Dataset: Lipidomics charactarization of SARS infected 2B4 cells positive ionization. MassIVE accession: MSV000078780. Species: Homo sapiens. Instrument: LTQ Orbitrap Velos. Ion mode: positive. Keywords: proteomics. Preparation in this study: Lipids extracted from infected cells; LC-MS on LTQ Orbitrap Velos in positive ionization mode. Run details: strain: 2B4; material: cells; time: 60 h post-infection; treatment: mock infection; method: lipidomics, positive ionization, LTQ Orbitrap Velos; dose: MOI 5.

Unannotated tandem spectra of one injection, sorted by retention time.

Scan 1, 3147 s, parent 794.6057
No.|Product m/z|INTENSITY
1|184.000|583
2|526.328|42
3|614.605|112
4|632.621|53
5|639.594|116
6|653.564|643
7|735.544|999

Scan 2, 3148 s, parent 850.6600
No.|Product m/z|INTENSITY
1|184.002|999
2|184.993|121
3|651.541|67
4|709.638|211

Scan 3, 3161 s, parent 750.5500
No.|Product m/z|INTENSITY
1|184.031|480
2|185.035|125
3|186.036|54
4|359.246|102
5|361.265|153
6|364.260|999
7|365.254|54
8|387.290|430
9|390.267|605
10|392.282|372
11|609.565|146
12|707.549|40
13|732.576|319

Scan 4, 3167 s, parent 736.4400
No.|Product m/z|INTENSITY
1|184.043|803
2|185.039|212
3|186.065|63
4|294.311|70
5|321.990|216
6|323.070|71
7|361.372|116
8|362.377|343
9|379.416|339
10|380.380|999
11|589.670|47
12|611.569|69
13|612.618|67
14|719.307|585

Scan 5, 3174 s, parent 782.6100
No.|Product m/z|INTENSITY
1|184.069|108
2|390.320|46
3|392.304|68
4|393.312|99
5|394.298|50
6|641.620|999
7|642.228|43
8|723.553|203

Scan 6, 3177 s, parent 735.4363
No.|Product m/z|INTENSITY
1|184.040|361
2|185.030|47
3|321.990|214
4|361.366|330
5|379.376|999
6|718.331|436

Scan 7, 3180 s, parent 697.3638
No.|Product m/z|INTENSITY
1|305.273|156
2|323.304|999
3|339.997|211
4|585.426|43
5|641.506|427
6|679.056|45
7|680.263|803

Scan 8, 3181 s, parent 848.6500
No.|Product m/z|INTENSITY
1|184.010|999
2|552.361|69
3|663.686|57
4|707.618|198
5|788.612|44
6|789.588|42

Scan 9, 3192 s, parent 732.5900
No.|Product m/z|INTENSITY
1|184.055|438
2|339.288|148
3|340.292|242
4|341.282|157
5|365.257|42
6|392.303|600
7|393.314|999
8|394.282|623
9|591.599|300
10|714.601|318

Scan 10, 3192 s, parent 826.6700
No.|Product m/z|INTENSITY
1|184.033|999
2|185.000|88
3|627.562|405
4|685.614|122
5|783.530|52
6|808.706|200

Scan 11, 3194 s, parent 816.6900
No.|Product m/z|INTENSITY
1|184.045|999
2|185.030|234
3|186.028|114
4|757.575|41
5|797.761|130
6|798.742|151

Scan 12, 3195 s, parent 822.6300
No.|Product m/z|INTENSITY
1|184.001|978
2|526.340|51
3|681.605|999
4|763.601|226

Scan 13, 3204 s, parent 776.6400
No.|Product m/z|INTENSITY
1|184.032|999
2|185.025|252
3|186.043|83
4|392.268|98
5|652.644|210

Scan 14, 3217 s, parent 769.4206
No.|Product m/z|INTENSITY
1|184.019|328
2|392.282|56
3|395.383|590
4|627.579|104
5|628.561|757
6|709.547|138
7|710.525|80
8|752.341|999

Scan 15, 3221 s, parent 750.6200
No.|Product m/z|INTENSITY
1|184.031|999
2|185.024|293
3|186.010|111
4|361.260|44
5|364.248|306
6|387.279|146
7|390.266|199
8|392.257|107
9|732.557|105

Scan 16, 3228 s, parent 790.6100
No.|Product m/z|INTENSITY
1|184.012|301
2|185.034|74
3|605.574|999
4|649.550|105

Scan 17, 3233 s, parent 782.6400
No.|Product m/z|INTENSITY
1|184.050|56
2|264.250|42
3|420.357|74
4|421.348|125
5|422.346|69
6|590.646|58
7|602.639|999
8|604.627|110
9|620.633|431
10|641.596|107
11|723.536|114
12|764.654|56

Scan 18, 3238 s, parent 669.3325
No.|Product m/z|INTENSITY
1|277.264|72
2|283.238|82
3|295.258|892
4|311.334|96
5|339.992|297
6|383.421|106
7|545.585|44
8|612.521|149
9|613.541|247
10|633.741|41
11|650.653|999
12|651.665|977
13|652.315|868

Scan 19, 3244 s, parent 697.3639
No.|Product m/z|INTENSITY
1|305.284|168
2|323.281|999
3|339.998|232
4|641.495|125
5|679.407|139
6|680.330|713

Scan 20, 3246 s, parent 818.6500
No.|Product m/z|INTENSITY
1|184.011|999
2|184.986|178
3|185.983|52
4|633.602|174
5|677.646|49
6|759.552|81

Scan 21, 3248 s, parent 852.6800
No.|Product m/z|INTENSITY
1|184.011|999
2|184.975|145
3|653.580|69
4|711.675|63
5|792.627|50
6|793.689|61
7|835.505|110

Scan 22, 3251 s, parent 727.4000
No.|Product m/z|INTENSITY
1|333.415|180
2|335.304|120
3|339.969|143
4|341.062|77
5|342.009|166
6|351.373|731
7|353.372|611
8|364.348|92
9|365.306|85
10|668.623|59
11|684.702|42
12|708.983|67
13|710.319|999

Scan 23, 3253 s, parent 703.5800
No.|Product m/z|INTENSITY
1|184.010|999
2|339.263|102
3|340.298|117
4|364.257|423
5|365.247|391
6|685.594|257

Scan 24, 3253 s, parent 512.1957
No.|Product m/z|INTENSITY
1|138.006|144
2|168.023|141
3|186.015|74
4|204.067|999
5|350.123|78
6|366.132|442
7|495.373|84

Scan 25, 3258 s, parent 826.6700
No.|Product m/z|INTENSITY
1|184.007|999
2|184.957|91
3|627.557|557
4|685.641|269
5|767.659|52
6|808.681|108

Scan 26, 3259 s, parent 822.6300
No.|Product m/z|INTENSITY
1|184.026|999
2|637.586|55
3|642.734|42
4|681.608|825
5|682.571|49
6|763.597|428
7|764.593|68
8|779.592|330
9|780.572|56

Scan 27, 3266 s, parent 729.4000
No.|Product m/z|INTENSITY
1|184.155|47
2|333.341|67
3|334.329|147
4|335.330|243
5|337.312|74
6|338.300|56
7|339.297|154
8|340.191|158
9|341.038|52
10|341.968|206
11|342.960|105
12|343.931|49
13|351.332|269
14|352.345|518
15|353.345|999
16|354.361|189
17|355.334|123
18|390.274|544
19|391.273|464
20|392.298|317
21|393.292|292
22|669.468|205
23|670.594|129
24|685.522|58
25|686.654|45
26|710.583|87
27|711.752|589
28|712.411|980

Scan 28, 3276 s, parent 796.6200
No.|Product m/z|INTENSITY
1|183.996|999
2|184.995|42
3|616.643|44
4|655.591|797
5|736.590|86
6|737.576|622
7|753.545|130
8|779.514|46

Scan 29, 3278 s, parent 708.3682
No.|Product m/z|INTENSITY
1|184.004|999
2|185.082|323
3|186.091|144
4|266.195|46
5|397.439|113
6|398.441|42
7|566.755|44
8|567.612|322
9|584.598|85
10|652.553|67
11|663.606|44
12|673.552|41
13|690.633|158
14|691.717|63

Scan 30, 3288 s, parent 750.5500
No.|Product m/z|INTENSITY
1|184.011|758
2|185.022|229
3|186.024|83
4|359.239|100
5|361.273|158
6|364.242|999
7|365.261|58
8|371.041|63
9|387.273|433
10|390.269|675
11|392.297|343
12|609.568|165
13|626.611|180
14|707.487|68
15|732.556|299

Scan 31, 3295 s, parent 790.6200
No.|Product m/z|INTENSITY
1|184.037|999
2|184.987|149
3|605.605|572
4|649.578|94

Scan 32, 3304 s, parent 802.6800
No.|Product m/z|INTENSITY
1|184.042|227
2|640.679|999
3|641.367|45
4|661.668|260
5|759.607|48

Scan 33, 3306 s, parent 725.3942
No.|Product m/z|INTENSITY
1|333.348|232
2|339.977|175
3|351.327|999
4|708.336|525

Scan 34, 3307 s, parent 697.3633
No.|Product m/z|INTENSITY
1|305.298|161
2|323.304|999
3|339.998|238
4|641.558|103
5|679.461|220
6|680.350|708

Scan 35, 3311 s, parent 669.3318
No.|Product m/z|INTENSITY
1|277.316|42
2|283.255|92
3|295.261|573
4|311.271|115
5|339.980|160
6|545.567|58
7|557.547|132
8|612.497|130
9|613.503|999
10|633.752|52
11|650.701|857
12|651.670|711
13|652.325|612

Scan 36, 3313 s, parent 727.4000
No.|Product m/z|INTENSITY
1|333.335|239
2|334.389|157
3|335.334|130
4|340.086|146
5|341.021|83
6|342.091|164
7|351.426|993
8|352.380|479
9|363.328|43
10|364.347|164
11|365.352|82
12|668.628|99
13|709.048|47
14|709.799|232
15|710.459|999

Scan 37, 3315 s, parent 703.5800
No.|Product m/z|INTENSITY
1|184.018|999
2|339.266|90
3|340.275|107
4|364.250|371
5|365.272|352
6|685.579|258

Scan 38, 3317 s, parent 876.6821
No.|Product m/z|INTENSITY
1|184.008|946
2|577.493|204
3|603.550|118
4|691.660|106
5|735.666|999
6|745.747|58
7|859.724|74

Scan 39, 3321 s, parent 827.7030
No.|Product m/z|INTENSITY
1|184.010|999
2|184.976|44
3|628.560|85
4|685.628|52
5|686.624|307
6|809.713|191

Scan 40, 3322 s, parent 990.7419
No.|Product m/z|INTENSITY
1|445.334|111
2|523.505|122
3|542.529|136
4|577.522|155
5|579.422|166
6|606.503|115
7|648.709|286
8|661.118|206
9|663.953|97
10|666.744|211
11|667.711|118
12|689.771|128
13|691.764|205
14|716.879|153
15|718.991|128
16|733.552|105
17|743.443|102
18|825.811|124
19|828.085|218
20|828.767|124
21|838.752|122
22|853.529|132
23|854.565|289
24|870.710|128
25|882.118|144
26|908.793|139
27|972.859|999
28|973.668|777

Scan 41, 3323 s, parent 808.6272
No.|Product m/z|INTENSITY
1|184.055|175
2|294.321|40
3|392.318|999
4|417.357|504
5|446.352|62
6|628.679|156
7|646.652|81
8|667.651|201
9|749.578|157
10|790.669|164

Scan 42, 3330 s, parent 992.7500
No.|Product m/z|INTENSITY
1|266.071|109
2|358.161|117
3|517.601|108
4|609.300|166
5|629.787|122
6|635.692|171
7|649.594|96
8|650.641|207
9|664.021|100
10|668.809|447
11|690.632|194
12|691.835|332
13|719.058|112
14|722.855|100
15|734.036|108
16|753.649|117
17|810.790|138
18|812.770|269
19|825.542|104
20|830.793|279
21|856.727|294
22|891.610|143
23|910.553|95
24|918.531|119
25|965.128|190
26|972.127|178
27|974.754|999
28|975.856|773

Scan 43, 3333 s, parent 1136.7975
No.|Product m/z|INTENSITY
1|632.686|438
2|650.652|93
3|794.908|53
4|812.821|47
5|956.881|139
6|974.824|98
7|1118.804|999

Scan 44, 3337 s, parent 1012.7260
No.|Product m/z|INTENSITY
1|850.742|999
2|851.744|560

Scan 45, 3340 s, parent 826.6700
No.|Product m/z|INTENSITY
1|184.025|999
2|627.577|481
3|683.670|45
4|684.651|62
5|685.646|964
6|826.678|61

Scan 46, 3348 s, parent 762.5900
No.|Product m/z|INTENSITY
1|184.021|999
2|185.014|178
3|186.009|68
4|577.543|138

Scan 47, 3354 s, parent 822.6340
No.|Product m/z|INTENSITY
1|184.019|999
2|184.886|71
3|549.582|64
4|551.516|60
5|637.616|67
6|639.631|50
7|642.676|259
8|660.680|103
9|681.616|599
10|763.603|412
11|764.618|118
12|779.683|76
13|804.711|51

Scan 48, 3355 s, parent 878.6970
No.|Product m/z|INTENSITY
1|184.010|999
2|184.980|57
3|577.636|62
4|579.534|78
5|605.597|71
6|695.663|48
7|737.681|144
8|747.736|110
9|761.690|140
10|819.617|69

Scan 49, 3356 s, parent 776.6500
No.|Product m/z|INTENSITY
1|183.992|752
2|185.005|190
3|185.999|66
4|385.239|356
5|387.248|50
6|390.246|139
7|392.277|999
8|577.528|48
9|591.559|237
10|635.597|230
11|652.619|82
12|733.510|50
13|758.574|175

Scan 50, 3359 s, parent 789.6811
No.|Product m/z|INTENSITY
1|184.023|999
2|185.030|143
3|605.558|489
4|772.726|89

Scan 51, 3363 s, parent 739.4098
No.|Product m/z|INTENSITY
1|265.235|68
2|339.982|183
3|347.346|262
4|365.341|999
5|378.279|62
6|379.327|55
7|475.319|43
8|603.558|89
9|722.251|506
